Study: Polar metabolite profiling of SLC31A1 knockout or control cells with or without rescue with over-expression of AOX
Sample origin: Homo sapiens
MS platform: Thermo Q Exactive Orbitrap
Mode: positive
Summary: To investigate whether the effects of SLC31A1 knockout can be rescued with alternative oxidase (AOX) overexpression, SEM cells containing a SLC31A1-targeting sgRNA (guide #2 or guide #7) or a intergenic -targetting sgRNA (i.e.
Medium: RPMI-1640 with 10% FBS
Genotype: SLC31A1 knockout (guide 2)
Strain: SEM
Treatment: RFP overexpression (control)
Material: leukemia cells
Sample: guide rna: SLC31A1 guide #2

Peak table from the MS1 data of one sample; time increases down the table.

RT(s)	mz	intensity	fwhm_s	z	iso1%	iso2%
239	791.556	4.5e4	38	-	-	-
239	246.097	3.9e4	9	-	-	-
240	843.939	1.5e5	53	-	-	-
240	164.055	8.2e4	19	-	-	-
240	168.089	6.4e4	63	-	-	-
240	257.099	5.1e4	15	-	-	-
240	156.085	4.5e4	29	-	-	-
240	172.116	4.3e4	25	-	-	-
240	90.218	4.1e4	15	-	-	-
240	90.547	3.7e4	23	-	-	-
240	179.064	3.3e4	21	-	-	-
242	744.550	5.7e4	43	-	-	-
242	341.043	5.2e4	46	-	-	-
243	414.028	1.0e5	13	-	-	-
243	365.090	7.8e4	54	-	-	-
243	809.583	5.9e4	18	-	-	-
243	137.059	5.3e4	13	-	-	-
243	175.090	5.1e4	77	-	-	-
243	836.605	4.8e4	37	-	-	-
243	750.534	3.7e4	18	-	-	-
243	237.196	3.6e4	15	-	-	-
243	231.069	3.6e4	9	-	-	-
243	84.508	3.3e4	16	-	-	-
245	199.071	4.6e4	32	-	-	-
245	706.532	4.6e4	40	-	-	-
245	138.079	3.4e4	21	-	-	-
245	772.577	3.1e4	24	-	-	-
246	237.087	6.2e4	21	-	-	-
246	163.133	4.9e4	99	-	-	-
246	90.218	4.9e4	18	-	-	-
246	434.311	4.5e4	12	-	-	-
248	158.190	6.6e4	50	-	-	-
248	763.592	5.8e4	10	-	-	-
248	313.143	5.0e4	140	-	-	-
248	227.212	3.9e4	13	-	-	-
248	255.098	3.7e4	15	-	-	-
249	210.043	1.6e5	44	-	-	-
249	286.092	1.2e5	28	-	-	-
249	477.106	5.3e4	18	-	-	-
249	830.903	4.9e4	68	-	-	-
249	403.004	4.4e4	29	-	-	-
249	272.076	4.4e4	19	-	-	-
249	215.074	3.9e4	21	-	-	-
249	299.123	3.8e4	22	-	-	-
249	169.086	3.5e4	29	-	-	-
249	249.108	3.3e4	13	-	-	-
249	310.110	3.2e4	10	-	-	-
251	128.034	6.3e4	29	-	-	-
251	166.092	5.3e4	7	-	-	-
251	159.113	3.9e4	16	-	-	-
251	90.547	3.1e4	28	-	-	-
251	192.138	3.0e4	13	-	-	-
252	264.078	6.4e4	21	-	-	-
252	205.064	5.8e4	26	-	-	-
252	252.098	5.5e4	62	-	-	-
252	347.108	5.5e4	27	-	-	-
252	246.097	5.0e4	35	-	-	-
252	216.106	4.9e4	35	-	-	-
252	300.201	4.3e4	24	-	-	-
252	384.085	3.9e4	10	-	-	-
252	797.618	3.5e4	19	-	-	-
252	290.268	3.4e4	26	-	-	-
252	251.047	3.3e4	16	-	-	-
252	110.060	3.2e4	31	-	-	-
253	218.139	5.9e4	28	-	-	-
253	227.066	5.8e4	59	-	-	-
253	306.081	5.6e4	19	-	-	-
253	187.054	3.8e4	54	-	-	-
253	770.559	3.3e4	32	-	-	-
255	271.045	5.5e4	28	-	-	-
255	237.170	4.8e4	72	-	-	-
255	200.092	4.2e4	37	-	-	-
255	174.095	3.7e4	13	-	-	-
256	215.102	3.8e5	56	-	-	-
256	184.108	2.2e5	29	-	-	-
256	403.304	3.0e4	9	-	-	-
258	459.974	4.6e4	10	-	-	-
258	193.143	4.6e4	44	-	-	-
258	90.218	4.2e4	15	-	-	-
258	126.074	3.7e4	18	-	-	-
258	338.097	3.6e4	15	-	-	-
258	355.063	3.5e4	9	-	-	-
258	257.184	3.2e4	21	-	-	-
259	904.585	4.9e4	18	1	60	-
259	256.082	3.9e4	16	-	-	-
259	222.097	3.5e4	22	-	-	-
259	330.118	3.3e4	18	-	-	-
261	753.553	5.0e4	51	-	-	-
261	212.164	4.4e4	55	-	-	-
261	123.080	3.6e4	22	-	-	-
261	237.087	3.5e4	19	-	-	-
262	176.071	4.4e4	52	-	-	-
262	809.582	3.6e4	24	-	-	-
264	164.118	7.2e4	13	-	-	-
264	90.218	5.6e4	22	-	-	-
264	200.165	3.8e4	21	-	-	-
264	813.614	3.6e4	27	-	-	-
265	166.106	4.7e4	29	-	-	-
265	125.090	3.5e4	13	-	-	-
265	228.232	3.3e4	49	-	-	-
267	187.180	1.4e5	22	-	-	-
267	298.103	1.1e5	71	-	-	-
267	229.154	5.0e4	38	-	-	-
267	785.581	4.8e4	13	-	-	-
267	794.599	3.5e4	10	-	-	-
267	344.227	3.3e4	12	-	-	-
267	294.226	3.1e4	16	-	-	-
268	326.105	4.1e4	15	-	-	-
268	188.055	3.3e4	18	-	-	-
271	158.118	1.3e5	27	-	-	-
271	194.092	3.9e4	32	-	-	-
273	230.113	1.5e5	22	-	-	-
273	174.057	5.8e4	37	-	-	-
273	128.143	3.3e4	10	-	-	-
274	187.108	1.4e5	32	-	-	-
274	414.224	6.1e4	18	-	-	-
274	413.775	5.7e4	31	-	-	-
276	200.103	6.3e4	62	-	-	-
276	270.103	3.6e4	27	-	-	-
276	215.074	3.2e4	22	-	-	-
276	283.092	3.1e4	12	-	-	-
277	154.097	8.6e4	21	-	-	-
277	415.972	3.5e4	10	-	-	-
277	150.027	3.5e4	44	-	-	-
279	262.092	2.1e5	22	-	-	-
279	212.149	3.8e4	22	-	-	-
279	144.175	3.2e4	29	-	-	-
279	73.065	3.1e4	10	-	-	-
280	124.087	1.9e5	19	-	-	-
281	121.069	3.6e4	29	-	-	-
283	111.081	9.2e4	22	-	-	-
283	288.071	3.3e4	13	-	-	-
283	198.185	3.2e4	25	-	-	-
283	131.060	3.1e4	19	-	-	-
284	118.065	1.0e5	29	-	-	-
284	217.140	7.7e4	22	-	-	-
284	207.113	4.2e4	28	-	-	-
284	169.085	4.0e4	22	-	-	-
284	142.074	3.4e4	27	-	-	-
286	131.049	4.8e4	21	-	-	-
286	295.139	4.4e4	27	-	-	-
286	202.095	3.9e4	12	-	-	-
286	300.201	3.6e4	27	-	-	-
286	267.097	3.1e4	22	-	-	-
287	128.101	2.7e5	22	-	-	-
287	103.054	4.0e4	18	-	-	-
287	193.159	3.7e4	19	-	-	-
287	207.124	3.6e4	24	-	-	-
287	255.109	3.6e4	13	-	-	-
287	344.227	3.2e4	18	-	-	-
289	202.107	1.7e5	71	-	-	-
289	158.090	6.6e4	15	-	-	-
289	152.107	6.1e4	37	-	-	-
289	240.087	5.9e4	90	-	-	-
289	198.149	4.0e4	15	-	-	-
289	311.179	3.9e4	29	-	-	-
289	501.002	3.8e4	38	-	-	-
289	167.093	3.3e4	18	-	-	-
290	184.080	4.5e4	25	-	-	-
290	338.034	3.9e4	41	-	-	-
290	251.047	3.2e4	25	-	-	-
292	414.034	3.2e5	74	-	-	-
292	413.782	9.2e4	44	-	-	-
292	417.996	8.1e4	29	-	-	-
292	273.119	6.6e4	31	-	-	-
292	414.050	5.8e4	29	-	-	-
292	842.943	3.9e4	13	-	-	-
292	199.116	3.9e4	24	-	-	-
292	154.074	3.9e4	25	-	-	-
292	231.124	3.7e4	12	-	-	-
292	211.089	3.3e4	10	-	-	-
293	350.985	5.1e4	18	-	-	-
293	245.095	4.2e4	25	-	-	-
293	403.303	3.8e4	29	-	-	-
295	125.066	3.7e4	21	-	-	-
298	396.978	8.8e4	19	-	-	-
298	194.092	3.4e4	10	-	-	-
299	414.234	8.3e4	52	-	-	-
299	940.999	4.7e4	9	-	-	-
299	269.107	3.1e4	13	-	-	-
301	247.092	3.5e5	28	1	13	-
301	90.108	2.6e5	52	-	-	-
301	89.995	2.5e5	18	-	-	-
301	301.102	1.3e5	90	-	-	-
301	103.500	8.8e4	77	-	-	-
301	90.218	8.7e4	35	-	-	-
301	184.097	7.0e4	84	-	-	-
301	413.776	5.7e4	12	-	-	-
301	319.019	5.6e4	74	-	-	-
301	90.219	5.1e4	28	-	-	-
301	415.036	5.1e4	21	-	-	-
301	546.029	4.4e4	44	-	-	-
301	449.969	3.0e4	12	-	-	-
302	337.030	2.0e5	87	-	-	-
302	198.087	1.3e5	19	-	-	-
302	257.091	5.8e4	29	-	-	-
302	332.097	3.1e4	12	-	-	-
304	179.081	8.5e4	56	-	-	-
304	214.032	4.6e4	18	-	-	-
304	169.973	3.8e4	41	-	-	-
